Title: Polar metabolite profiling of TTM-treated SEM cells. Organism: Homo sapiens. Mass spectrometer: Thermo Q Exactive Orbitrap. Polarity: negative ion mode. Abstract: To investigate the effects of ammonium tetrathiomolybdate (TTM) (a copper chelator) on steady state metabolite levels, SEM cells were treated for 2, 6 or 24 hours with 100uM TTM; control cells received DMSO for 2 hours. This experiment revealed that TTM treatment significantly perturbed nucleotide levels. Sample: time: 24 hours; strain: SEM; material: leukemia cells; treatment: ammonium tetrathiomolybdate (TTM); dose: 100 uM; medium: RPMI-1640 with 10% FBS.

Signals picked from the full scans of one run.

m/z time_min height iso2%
283.009 11.74 2.2e5 -
321.007 11.76 7.3e5 -
227.201 11.76 3.2e5 -
349.903 11.76 2.7e5 -
362.072 11.76 2.7e5 -
259.008 11.76 2.4e5 -
105.936 11.76 2.3e5 -
482.960 11.78 2.2e6 -
236.041 11.78 8.3e5 -
202.941 11.78 4.8e5 -
88.993 11.78 4.2e5 -
594.925 11.78 2.4e5 -
88.994 11.80 2.9e5 -
88.977 11.80 2.3e5 -
240.998 11.80 2.1e5 -
204.998 11.80 1.9e5 -
200.965 11.82 1.2e6 -
363.093 11.82 5.5e5 -
261.072 11.82 2.3e5 -
504.929 11.82 2.1e5 -
447.077 11.84 3.7e5 -
378.067 11.84 3.0e5 -
231.050 11.84 2.4e5 -
404.083 11.84 2.1e5 -
138.970 11.86 2.0e6 -
425.093 11.86 5.8e5 -
306.054 11.86 5.1e5 -
264.035 11.86 3.7e5 -
211.971 11.86 2.4e5 -
442.017 11.88 4.4e5 -
392.083 11.88 3.5e5 -
170.993 11.88 3.4e5 -
282.993 11.90 1.0e6 -
281.996 11.90 2.7e5 -
171.066 11.90 2.7e5 -
261.061 11.90 2.6e5 -
142.014 11.90 2.0e5 -
322.980 11.90 1.9e5 -
209.975 11.92 9.7e5 -
270.938 11.92 6.3e5 -
235.009 11.92 4.5e5 -
71.014 11.92 2.8e5 -
322.077 11.92 2.7e5 -
252.044 11.92 2.4e5 -
228.998 11.92 2.1e5 -
449.093 11.92 2.1e5 -
246.990 11.94 1.5e6 -
287.953 11.94 6.9e5 -
328.979 11.94 2.6e5 -
297.046 11.94 2.3e5 -
187.097 11.94 2.0e5 -
182.993 11.94 1.9e5 -
288.949 11.96 2.5e6 -
380.083 11.96 1.3e6 -
198.004 11.96 1.2e6 -
278.051 11.96 1.1e6 -
214.035 11.96 9.3e5 -
312.007 11.96 7.7e5 -
186.004 11.96 4.8e5 -
277.039 11.96 4.2e5 -
243.050 11.96 3.6e5 -
246.061 11.96 2.7e5 -
370.077 11.96 2.5e5 -
303.072 11.96 2.3e5 -
327.056 11.96 2.1e5 -
177.004 11.96 2.0e5 -
96.960 11.97 2.1e6 -
174.040 11.97 7.9e5 -
287.004 11.97 3.7e5 -
289.948 11.97 2.9e5 -
246.025 11.97 2.8e5 -
207.051 11.97 2.6e5 -
194.927 11.97 2.2e5 -
318.046 11.99 1.4e6 -
135.945 11.99 2.2e5 -
272.040 12.01 3.5e6 -
311.004 12.01 8.8e5 -
367.051 12.01 7.1e5 -
234.025 12.01 6.0e5 -
274.056 12.01 4.7e5 -
216.909 12.01 3.4e5 -
275.023 12.03 3.2e5 -
312.942 12.03 2.5e5 -
189.040 12.05 3.8e5 -
118.942 12.05 3.4e5 -
208.937 12.05 2.8e5 -
142.051 12.05 2.5e5 -
174.012 12.05 2.1e5 -
259.984 12.05 2.0e5 -
248.053 12.05 1.9e5 -
271.009 12.07 2.9e6 -
131.035 12.07 1.6e6 -
366.927 12.07 4.9e5 -
336.093 12.07 3.4e5 -
316.067 12.07 2.2e5 -
269.041 12.07 2.1e5 -
481.976 12.09 8.3e5 -
329.062 12.09 3.1e5 -
173.009 12.11 2.7e6 -
270.010 12.11 3.2e5 -
